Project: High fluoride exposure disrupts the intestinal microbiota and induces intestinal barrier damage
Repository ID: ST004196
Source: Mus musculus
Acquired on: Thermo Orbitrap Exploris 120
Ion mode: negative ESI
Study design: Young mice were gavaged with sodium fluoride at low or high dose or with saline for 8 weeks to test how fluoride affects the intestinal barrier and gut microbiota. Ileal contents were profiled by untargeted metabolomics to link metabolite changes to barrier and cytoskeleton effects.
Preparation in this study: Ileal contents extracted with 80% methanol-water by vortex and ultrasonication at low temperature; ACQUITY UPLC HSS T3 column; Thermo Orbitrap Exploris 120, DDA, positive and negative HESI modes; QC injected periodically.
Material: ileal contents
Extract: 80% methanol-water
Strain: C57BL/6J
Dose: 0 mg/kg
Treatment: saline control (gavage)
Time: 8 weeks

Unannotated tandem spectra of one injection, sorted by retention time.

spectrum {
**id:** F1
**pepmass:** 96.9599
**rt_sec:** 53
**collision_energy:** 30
96.9599 | 100
}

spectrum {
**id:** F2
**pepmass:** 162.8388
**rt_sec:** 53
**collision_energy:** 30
162.8388 | 100
59.0137 | 1
91.0550 | 1
44.9980 | 1
80.9651 | 1
89.0243 | 1
}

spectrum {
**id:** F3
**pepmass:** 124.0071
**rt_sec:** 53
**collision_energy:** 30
124.0071 | 100
79.9573 | 7
}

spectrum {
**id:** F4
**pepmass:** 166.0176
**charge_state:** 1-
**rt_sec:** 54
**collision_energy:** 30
166.0177 | 100
79.9573 | 5
106.9807 | 4
124.0074 | 2
102.0558 | 2
80.9650 | 2
96.9603 | 1
66.0350 | 1
}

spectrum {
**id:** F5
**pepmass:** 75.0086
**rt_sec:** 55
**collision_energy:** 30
75.0086 | 100
72.9930 | 1
}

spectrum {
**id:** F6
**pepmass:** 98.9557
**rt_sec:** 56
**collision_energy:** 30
98.9559 | 100
55.0188 | 1
71.0139 | 1
}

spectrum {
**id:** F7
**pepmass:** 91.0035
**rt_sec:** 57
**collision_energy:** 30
44.9981 | 100
}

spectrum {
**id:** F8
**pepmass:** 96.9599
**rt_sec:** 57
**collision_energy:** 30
96.9599 | 100
}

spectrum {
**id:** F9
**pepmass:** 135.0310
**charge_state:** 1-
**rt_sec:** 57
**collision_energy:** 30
135.0308 | 100
92.0252 | 13
}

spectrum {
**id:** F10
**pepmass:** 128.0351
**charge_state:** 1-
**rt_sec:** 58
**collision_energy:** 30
128.0350 | 100
84.0454 | 1
}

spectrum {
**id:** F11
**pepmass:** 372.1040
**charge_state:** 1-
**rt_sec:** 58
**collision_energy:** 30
128.0350 | 100
}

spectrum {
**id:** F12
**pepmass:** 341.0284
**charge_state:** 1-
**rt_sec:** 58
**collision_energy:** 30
96.9599 | 100
167.0207 | 9
}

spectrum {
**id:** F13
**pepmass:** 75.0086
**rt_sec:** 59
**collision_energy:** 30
75.0086 | 100
72.9933 | 2
47.0137 | 1
}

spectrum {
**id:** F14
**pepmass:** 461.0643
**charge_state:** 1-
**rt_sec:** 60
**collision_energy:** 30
415.0588 | 100
307.0017 | 28
236.0004 | 17
251.9957 | 13
279.9902 | 13
325.0118 | 12
189.9957 | 8
279.0070 | 8
234.9934 | 7
298.0011 | 7
180.0659 | 4
260.9953 | 4
416.0625 | 3
308.0088 | 3
}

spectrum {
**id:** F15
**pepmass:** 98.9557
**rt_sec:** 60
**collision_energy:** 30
98.9559 | 100
55.0188 | 2
72.9934 | 1
}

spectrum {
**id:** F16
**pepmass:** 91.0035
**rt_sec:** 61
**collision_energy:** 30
44.9981 | 100
}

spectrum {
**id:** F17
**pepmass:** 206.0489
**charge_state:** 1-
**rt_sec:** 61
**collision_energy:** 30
120.0122 | 100
119.0170 | 49
206.0487 | 4
161.0449 | 3
}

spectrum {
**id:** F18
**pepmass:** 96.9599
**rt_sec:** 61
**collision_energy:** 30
96.9599 | 100
}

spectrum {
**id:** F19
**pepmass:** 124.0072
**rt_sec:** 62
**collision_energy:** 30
124.0071 | 100
79.9573 | 7
}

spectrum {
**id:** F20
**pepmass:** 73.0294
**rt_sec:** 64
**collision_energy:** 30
73.0294 | 100
44.9981 | 1
}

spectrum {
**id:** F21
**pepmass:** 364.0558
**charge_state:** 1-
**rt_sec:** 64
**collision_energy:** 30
96.9599 | 100
}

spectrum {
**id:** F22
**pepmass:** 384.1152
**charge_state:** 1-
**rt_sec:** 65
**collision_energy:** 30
117.0191 | 100
73.0293 | 8
}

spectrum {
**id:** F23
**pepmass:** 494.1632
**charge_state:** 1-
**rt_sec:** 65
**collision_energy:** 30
266.0890 | 100
150.0418 | 10
267.0923 | 2
}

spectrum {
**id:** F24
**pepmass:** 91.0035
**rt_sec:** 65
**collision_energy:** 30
44.9981 | 100
}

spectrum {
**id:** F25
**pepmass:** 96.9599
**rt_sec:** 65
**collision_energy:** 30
96.9599 | 100
}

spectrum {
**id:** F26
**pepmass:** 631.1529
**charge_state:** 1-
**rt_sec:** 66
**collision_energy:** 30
96.9599 | 100
}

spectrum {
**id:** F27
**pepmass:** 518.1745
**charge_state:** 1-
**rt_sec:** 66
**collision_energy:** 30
266.0887 | 100
251.0779 | 99
150.0418 | 9
135.0309 | 6
}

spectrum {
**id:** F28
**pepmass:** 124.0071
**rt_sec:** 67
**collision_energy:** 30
124.0071 | 100
79.9572 | 9
}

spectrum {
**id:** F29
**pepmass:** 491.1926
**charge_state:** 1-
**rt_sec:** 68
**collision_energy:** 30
231.0196 | 100
316.1086 | 88
187.0297 | 20
433.2618 | 13
185.0139 | 9
270.1036 | 7
314.0929 | 7
89.9410 | 5
299.0836 | 4
316.0613 | 4
288.1202 | 3
96.9596 | 3
217.0039 | 3
}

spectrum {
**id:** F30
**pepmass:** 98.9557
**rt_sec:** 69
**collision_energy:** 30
98.9559 | 100
55.0189 | 3
71.0136 | 1
72.9930 | 1
}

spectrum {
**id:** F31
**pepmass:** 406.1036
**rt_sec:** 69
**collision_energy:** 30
231.0197 | 100
373.9849 | 27
187.0303 | 22
96.9601 | 19
294.0274 | 15
145.9311 | 10
185.0145 | 9
234.0069 | 8
216.0525 | 7
145.9917 | 7
112.9370 | 6
156.0306 | 6
199.9693 | 5
145.0142 | 5
}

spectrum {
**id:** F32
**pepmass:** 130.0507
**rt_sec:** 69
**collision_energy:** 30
88.0402 | 100
130.0512 | 33
}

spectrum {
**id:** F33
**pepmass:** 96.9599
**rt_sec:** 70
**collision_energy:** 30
96.9599 | 100
}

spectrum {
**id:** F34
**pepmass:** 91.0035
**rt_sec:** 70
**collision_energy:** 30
44.9981 | 100
}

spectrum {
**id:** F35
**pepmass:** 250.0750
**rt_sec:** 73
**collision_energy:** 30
120.0123 | 100
163.0430 | 19
124.0071 | 19
135.0312 | 8
206.0486 | 6
112.0406 | 5
80.9652 | 3
121.0333 | 3
129.0560 | 2
}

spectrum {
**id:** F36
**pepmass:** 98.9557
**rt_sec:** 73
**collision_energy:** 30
98.9559 | 100
55.0189 | 3
72.9931 | 1
}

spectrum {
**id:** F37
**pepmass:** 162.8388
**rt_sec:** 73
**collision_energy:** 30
162.8388 | 100
91.0554 | 3
59.0138 | 2
79.9571 | 1
119.0504 | 1
80.9650 | 1
95.0236 | 1
149.9852 | 1
}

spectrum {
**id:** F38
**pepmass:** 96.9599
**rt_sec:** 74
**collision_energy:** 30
96.9599 | 100
}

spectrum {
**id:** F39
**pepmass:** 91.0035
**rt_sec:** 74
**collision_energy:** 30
44.9981 | 100
}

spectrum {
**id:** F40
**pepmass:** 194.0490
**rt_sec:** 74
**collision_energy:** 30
194.0488 | 100
96.9599 | 44
150.8992 | 5
80.9651 | 2
79.9574 | 2
}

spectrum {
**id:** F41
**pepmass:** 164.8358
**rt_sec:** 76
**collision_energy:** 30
164.8359 | 100
80.9652 | 22
96.9600 | 19
79.9572 | 12
147.0448 | 11
133.9859 | 7
93.0349 | 2
}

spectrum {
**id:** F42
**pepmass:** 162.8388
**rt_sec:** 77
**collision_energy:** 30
162.8387 | 100
91.0552 | 1
59.0138 | 1
119.0502 | 1
73.0294 | 1
}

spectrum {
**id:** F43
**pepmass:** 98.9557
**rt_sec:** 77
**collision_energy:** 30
98.9559 | 100
55.0190 | 3
71.0136 | 1
}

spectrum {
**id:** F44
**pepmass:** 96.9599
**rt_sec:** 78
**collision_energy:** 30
96.9599 | 100
}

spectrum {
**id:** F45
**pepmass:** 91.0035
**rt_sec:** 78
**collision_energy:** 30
44.9981 | 100
}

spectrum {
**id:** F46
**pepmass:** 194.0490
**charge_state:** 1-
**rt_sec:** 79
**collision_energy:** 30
194.0490 | 100
96.9600 | 29
150.8994 | 6
106.9804 | 3
79.9575 | 3
80.9654 | 2
158.8467 | 2
44.9983 | 2
100.0905 | 2
186.0588 | 1
}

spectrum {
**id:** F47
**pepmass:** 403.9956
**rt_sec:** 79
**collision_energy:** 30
324.0381 | 100
145.0139 | 84
112.9370 | 68
126.0198 | 50
160.0073 | 49
100.0403 | 44
96.9603 | 43
290.0520 | 36
178.0180 | 31
144.0303 | 28
231.9919 | 26
}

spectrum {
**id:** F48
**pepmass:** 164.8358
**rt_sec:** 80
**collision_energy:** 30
164.8358 | 100
80.9652 | 16
96.9599 | 15
79.9573 | 9
147.0449 | 7
133.9859 | 4
44.9980 | 1
94.9394 | 1
}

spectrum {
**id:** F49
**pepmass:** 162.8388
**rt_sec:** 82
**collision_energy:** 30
162.8387 | 100
91.0551 | 1
59.0138 | 1
119.0501 | 1
}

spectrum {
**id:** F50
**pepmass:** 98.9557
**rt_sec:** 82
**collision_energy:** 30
98.9559 | 100
55.0189 | 4
71.0138 | 1
72.9932 | 1
43.0147 | 1
}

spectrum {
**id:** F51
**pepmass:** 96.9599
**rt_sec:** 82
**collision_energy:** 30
96.9599 | 100
}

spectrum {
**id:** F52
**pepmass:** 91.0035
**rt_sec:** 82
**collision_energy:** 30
44.9981 | 100
}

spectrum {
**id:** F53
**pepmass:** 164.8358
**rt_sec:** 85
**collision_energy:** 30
164.8358 | 100
80.9652 | 10
96.9601 | 10
147.0447 | 8
79.9573 | 7
133.9857 | 3
60.9625 | 1
48.9542 | 1
}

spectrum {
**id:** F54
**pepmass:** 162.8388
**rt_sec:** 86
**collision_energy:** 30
162.8387 | 100
91.0553 | 1
59.0137 | 1
119.0497 | 1
}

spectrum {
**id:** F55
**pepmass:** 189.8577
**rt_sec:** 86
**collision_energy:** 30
143.8649 | 100
189.8577 | 13
102.9485 | 12
61.9883 | 8
161.8760 | 7
146.9383 | 3
96.9600 | 2
}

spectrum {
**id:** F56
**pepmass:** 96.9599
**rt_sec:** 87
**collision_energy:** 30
96.9598 | 100
}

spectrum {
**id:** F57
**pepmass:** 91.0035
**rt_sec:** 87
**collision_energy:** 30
44.9981 | 100
}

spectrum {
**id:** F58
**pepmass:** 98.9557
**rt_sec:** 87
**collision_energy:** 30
98.9559 | 100
55.0190 | 4
71.0139 | 1
72.9931 | 1
76.8826 | 1
}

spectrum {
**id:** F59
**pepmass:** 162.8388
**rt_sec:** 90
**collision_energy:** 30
162.8388 | 100
119.0497 | 1
91.0555 | 1
59.0137 | 1
}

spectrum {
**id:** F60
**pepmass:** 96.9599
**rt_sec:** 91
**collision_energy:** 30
96.9599 | 100
78.9589 | 1
}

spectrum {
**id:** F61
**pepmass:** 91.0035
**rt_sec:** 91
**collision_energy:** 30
44.9981 | 100
}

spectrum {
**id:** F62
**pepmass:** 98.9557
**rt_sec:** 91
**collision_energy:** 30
98.9559 | 100
55.0189 | 5
72.9930 | 1
71.0138 | 1
}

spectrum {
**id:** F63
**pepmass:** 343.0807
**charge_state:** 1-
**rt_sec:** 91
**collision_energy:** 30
96.9599 | 100
196.8838 | 11
297.0358 | 10
152.8946 | 10
254.0358 | 5
254.8356 | 2
275.1594 | 2
297.7536 | 2
337.0165 | 2
}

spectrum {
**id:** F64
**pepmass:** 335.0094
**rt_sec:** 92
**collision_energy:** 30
299.0327 | 100
217.9304 | 15
298.9894 | 10
335.0096 | 7
144.9437 | 6
146.9388 | 6
88.9878 | 5
99.9567 | 3
85.0153 | 3
184.9766 | 3
70.0887 | 3
111.1487 | 2
62.9531 | 2
}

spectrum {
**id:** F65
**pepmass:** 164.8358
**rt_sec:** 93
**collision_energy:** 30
164.8358 | 100
147.0449 | 8
80.9651 | 8
96.9597 | 7
79.9572 | 4
133.9863 | 2
67.0492 | 1
}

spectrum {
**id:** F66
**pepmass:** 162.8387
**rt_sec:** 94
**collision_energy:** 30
162.8386 | 100
91.0553 | 1
59.0138 | 1
119.0503 | 1
}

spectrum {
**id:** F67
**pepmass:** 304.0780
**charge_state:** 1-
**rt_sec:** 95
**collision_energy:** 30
61.9882 | 100
160.8422 | 2
}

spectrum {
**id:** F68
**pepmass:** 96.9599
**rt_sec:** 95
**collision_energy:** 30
96.9599 | 100
78.9589 | 1
}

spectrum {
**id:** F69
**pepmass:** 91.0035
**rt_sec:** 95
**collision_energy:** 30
44.9981 | 100
}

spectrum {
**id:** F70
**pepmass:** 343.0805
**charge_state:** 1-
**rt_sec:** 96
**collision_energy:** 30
96.9599 | 100
196.8847 | 13
297.0382 | 12
152.8947 | 11
254.8351 | 8
254.0350 | 5
58.9948 | 4
}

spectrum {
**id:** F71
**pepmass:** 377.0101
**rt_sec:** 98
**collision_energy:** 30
331.0050 | 100
96.9599 | 10
98.9557 | 7
188.0926 | 6
271.9911 | 6
315.9812 | 3
287.0125 | 2
}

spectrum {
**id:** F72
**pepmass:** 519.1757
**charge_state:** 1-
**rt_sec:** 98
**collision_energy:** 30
331.0049 | 100
128.0353 | 80
259.0751 | 67
286.0075 | 41
277.0849 | 37
242.0118 | 36
148.0436 | 34
464.8860 | 31
232.9868 | 27
}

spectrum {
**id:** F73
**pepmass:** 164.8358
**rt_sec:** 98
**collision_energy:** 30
164.8358 | 100
147.0446 | 10
96.9599 | 7
80.9652 | 5
79.9570 | 4
133.9856 | 3
72.9932 | 2
126.0109 | 2
64.9012 | 1
}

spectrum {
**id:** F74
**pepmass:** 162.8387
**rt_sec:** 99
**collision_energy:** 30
162.8387 | 100
91.0552 | 1
119.0502 | 1
59.0137 | 1
}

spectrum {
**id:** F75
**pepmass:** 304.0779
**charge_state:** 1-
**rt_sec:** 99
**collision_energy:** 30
61.9883 | 100
}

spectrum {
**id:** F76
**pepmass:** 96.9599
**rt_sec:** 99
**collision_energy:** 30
96.9599 | 100
78.9590 | 1
}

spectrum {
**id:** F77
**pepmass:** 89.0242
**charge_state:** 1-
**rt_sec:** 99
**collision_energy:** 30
44.9981 | 100
}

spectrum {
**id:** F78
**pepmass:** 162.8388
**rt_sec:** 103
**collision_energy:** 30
162.8387 | 100
91.0552 | 1
59.0139 | 1
119.0502 | 1
73.0295 | 1
}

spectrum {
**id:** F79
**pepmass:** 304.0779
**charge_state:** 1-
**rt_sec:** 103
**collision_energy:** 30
61.9882 | 100
}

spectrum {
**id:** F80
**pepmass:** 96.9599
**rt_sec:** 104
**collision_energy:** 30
96.9599 | 100
78.9589 | 1
}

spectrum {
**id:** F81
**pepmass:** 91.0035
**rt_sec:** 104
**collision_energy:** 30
44.9981 | 100
}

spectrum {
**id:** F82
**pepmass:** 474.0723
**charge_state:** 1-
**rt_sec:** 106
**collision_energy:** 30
265.0039 | 100
221.0141 | 42
218.9986 | 32
145.9307 | 13
338.0711 | 8
265.0405 | 5
237.0105 | 4
417.3985 | 4
173.1168 | 4
407.4698 | 4
183.1067 | 4
230.9537 | 4
221.9158 | 4
194.1973 | 3
}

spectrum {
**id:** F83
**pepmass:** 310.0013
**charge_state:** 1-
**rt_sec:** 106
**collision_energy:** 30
221.0090 | 100
264.9991 | 44
220.0061 | 30
283.0088 | 29
239.0200 | 12
263.9960 | 9
171.9339 | 9
282.0068 | 5
127.9430 | 4
218.9935 | 3
164.0718 | 3
172.9362 | 3
306.3406 | 2
221.2790 | 2
}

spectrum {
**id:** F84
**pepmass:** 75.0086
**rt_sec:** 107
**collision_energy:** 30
75.0086 | 100
72.9930 | 1
}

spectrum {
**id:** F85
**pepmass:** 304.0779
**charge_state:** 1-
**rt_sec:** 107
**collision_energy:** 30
61.9882 | 100
}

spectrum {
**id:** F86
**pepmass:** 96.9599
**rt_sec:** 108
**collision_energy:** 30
96.9599 | 100
78.9589 | 1
}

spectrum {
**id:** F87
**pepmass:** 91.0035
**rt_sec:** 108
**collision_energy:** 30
44.9981 | 100
}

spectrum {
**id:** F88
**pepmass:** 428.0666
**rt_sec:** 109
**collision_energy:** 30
218.9982 | 100
291.0068 | 79
220.0062 | 74
309.0171 | 59
401.0801 | 50
221.0140 | 49
265.0038 | 47
383.0707 | 26
263.9959 | 19
164.0716 | 15
237.0084 | 12
282.0078 | 12
217.9905 | 9
292.0150 | 8
}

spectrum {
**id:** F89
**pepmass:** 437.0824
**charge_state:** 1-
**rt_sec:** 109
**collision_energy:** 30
391.0771 | 100
262.0198 | 35
244.0088 | 24
272.0042 | 19
391.2857 | 15
374.0490 | 14
290.0131 | 13
300.0249 | 5
392.0722 | 4
96.9604 | 4
142.9480 | 4
345.0717 | 3
322.1230 | 3
271.9718 | 3
}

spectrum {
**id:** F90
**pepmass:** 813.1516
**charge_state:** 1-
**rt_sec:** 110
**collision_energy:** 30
401.0795 | 100
383.0694 | 49
291.0064 | 33
309.0169 | 24
220.0068 | 17
263.9955 | 16
282.0077 | 12
429.0758 | 12
548.1505 | 8
405.2664 | 6
402.0822 | 5
164.0712 | 5
407.2777 | 5
385.0851 | 3
}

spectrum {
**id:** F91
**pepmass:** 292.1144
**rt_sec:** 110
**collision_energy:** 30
255.9642 | 100
253.9672 | 90
161.9045 | 35
163.9017 | 35
61.9883 | 23
164.0710 | 17
229.1190 | 17
164.9097 | 16
127.8702 | 16
271.9777 | 15
162.9134 | 13
273.9746 | 12
254.9702 | 8
256.9666 | 7
}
